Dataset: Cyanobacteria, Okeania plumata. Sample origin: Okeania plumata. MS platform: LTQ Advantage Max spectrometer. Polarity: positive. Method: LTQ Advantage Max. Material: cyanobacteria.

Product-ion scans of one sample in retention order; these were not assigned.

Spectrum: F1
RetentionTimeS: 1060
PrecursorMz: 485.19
mz: [476.3236, 467.4694, 414.6808, 404.6930, 400.0145, 334.1180, 227.1751]
RelativeIntensity: [41, 52, 999, 132, 56, 66, 45]

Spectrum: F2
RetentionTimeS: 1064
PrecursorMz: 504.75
mz: [496.5213, 495.5427, 490.9410, 490.2952, 481.5013, 461.4616, 453.7722, 441.1592, 440.0627, 439.0119, 438.1544, 430.1967, 429.0375, 427.9767, 425.3282, 403.8974, 397.0016, 396.2682, 390.9065, 390.1578, 383.6904, 373.4433, 362.3379, 312.2048, 244.1746]
RelativeIntensity: [143, 999, 41, 72, 56, 86, 53, 52, 84, 837, 88, 103, 41, 69, 103, 65, 42, 134, 41, 151, 312, 57, 47, 76, 45]

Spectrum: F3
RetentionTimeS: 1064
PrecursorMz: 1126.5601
mz: [1108.6367, 1107.6837, 1099.5602, 1095.7953, 1095.1719, 1083.6578, 1083.0116, 1081.7590, 1027.5798, 1024.6007, 1012.3468, 1011.2074, 1009.7900, 996.9115, 994.5393, 993.4611, 992.6534, 990.8630, 965.8119, 856.4828, 760.8320, 753.7562, 703.1812, 694.7529, 608.6128, 567.6326, 523.5251, 430.4341]
RelativeIntensity: [529, 669, 427, 305, 594, 778, 999, 793, 217, 196, 672, 519, 214, 167, 279, 241, 304, 500, 190, 393, 442, 169, 180, 189, 606, 238, 292, 269]

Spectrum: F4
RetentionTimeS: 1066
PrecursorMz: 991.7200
mz: [974.6580, 973.5741, 964.6207, 963.6285, 947.6384, 922.5863, 921.5245, 906.6754, 905.5306, 893.6514, 892.5997, 890.7463, 877.5555, 875.4583, 864.5916, 861.5358, 860.5823, 859.6724, 848.5367, 839.5758, 838.6293, 782.5090, 775.4712, 749.5317, 711.5321, 654.4790, 651.4707, 607.5648]
RelativeIntensity: [316, 545, 381, 784, 130, 116, 254, 506, 999, 111, 166, 257, 102, 118, 355, 182, 470, 233, 174, 175, 469, 144, 118, 183, 142, 281, 135, 115]

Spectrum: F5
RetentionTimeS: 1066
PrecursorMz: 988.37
mz: [971.7148, 970.7159, 969.5162, 968.3888, 961.4674, 959.7751, 945.8014, 903.5900, 901.8597, 901.0267, 888.0731, 886.5752, 873.9062, 860.5308, 858.3810, 857.3683, 855.5740, 846.5844, 834.6031, 833.1135, 805.5475, 771.4280, 747.5209, 735.6202, 716.4835, 666.4516, 576.4197, 558.5748]
RelativeIntensity: [315, 453, 998, 314, 303, 701, 701, 304, 483, 399, 350, 522, 424, 486, 575, 506, 317, 856, 999, 399, 379, 723, 297, 450, 338, 286, 282, 348]

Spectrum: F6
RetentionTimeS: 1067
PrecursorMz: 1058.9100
mz: [1040.8503, 1014.4044, 997.6946, 946.0450, 847.5006, 699.2897, 677.7120, 601.1006, 551.4725, 515.1030, 328.1951]
RelativeIntensity: [135, 272, 999, 297, 756, 43, 169, 72, 50, 92, 47]

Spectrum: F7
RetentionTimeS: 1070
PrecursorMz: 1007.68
mz: [990.7516, 989.6155, 980.5917, 979.5365, 977.7379, 922.6654, 921.5511, 876.4805]
RelativeIntensity: [432, 999, 50, 84, 104, 60, 108, 43]

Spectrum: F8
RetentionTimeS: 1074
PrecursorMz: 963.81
mz: [945.5344, 935.5770, 934.5109, 906.6573, 893.6161, 891.6302, 878.5150, 877.5477, 850.5883, 838.6970, 837.5414, 836.5557, 835.9353, 818.5052, 808.5608, 791.6323, 752.5228, 735.6997, 677.5766, 675.5642, 666.5191, 663.4880, 649.5333, 618.3835, 594.5629, 593.6100, 592.6417, 591.4017]
RelativeIntensity: [687, 456, 155, 147, 166, 164, 193, 452, 437, 223, 282, 730, 142, 161, 289, 169, 223, 237, 999, 182, 144, 141, 160, 247, 136, 560, 159, 738]

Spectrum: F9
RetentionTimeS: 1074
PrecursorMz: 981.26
mz: [962.6077, 952.8115, 894.9089, 880.6382, 864.6050, 853.6279, 852.8413, 852.1074, 848.6411, 827.5680, 780.2413, 768.6084, 763.5192, 752.6447, 747.5533, 710.5085, 700.5790, 691.6227, 690.4175, 681.6112, 666.4768, 663.0671, 642.9224, 610.6373, 608.5145, 607.5781, 496.3622, 479.9881]
RelativeIntensity: [180, 205, 155, 199, 163, 134, 566, 548, 161, 415, 166, 129, 142, 219, 224, 191, 237, 161, 265, 193, 135, 195, 372, 183, 533, 179, 999, 135]

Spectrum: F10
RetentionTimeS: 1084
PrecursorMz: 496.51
mz: [488.0290, 487.3434, 482.5457, 478.5616, 473.4688, 439.6640, 431.4860, 430.8199, 426.7542, 425.7796, 422.0779, 420.8877, 419.9418, 397.3559, 395.9955, 394.9210, 388.9397, 388.2441, 381.9106, 375.1691, 373.9029, 366.2544, 365.2910, 317.8457, 244.2320, 209.0320, 166.1314]
RelativeIntensity: [644, 685, 45, 56, 78, 156, 318, 999, 48, 73, 587, 53, 143, 46, 208, 56, 59, 84, 84, 69, 41, 124, 246, 137, 75, 52, 72]

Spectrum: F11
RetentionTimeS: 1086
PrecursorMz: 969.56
mz: [951.5779, 925.5121, 856.3601, 842.4968, 828.2732, 753.3779, 667.3662, 649.6814, 592.2126, 497.1196]
RelativeIntensity: [999, 139, 55, 121, 50, 76, 106, 51, 261, 44]

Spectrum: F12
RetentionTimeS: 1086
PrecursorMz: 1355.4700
mz: [1323.7310, 1015.3796, 994.7067, 993.6980, 992.7003, 969.5591]
RelativeIntensity: [40, 90, 114, 999, 654, 64]
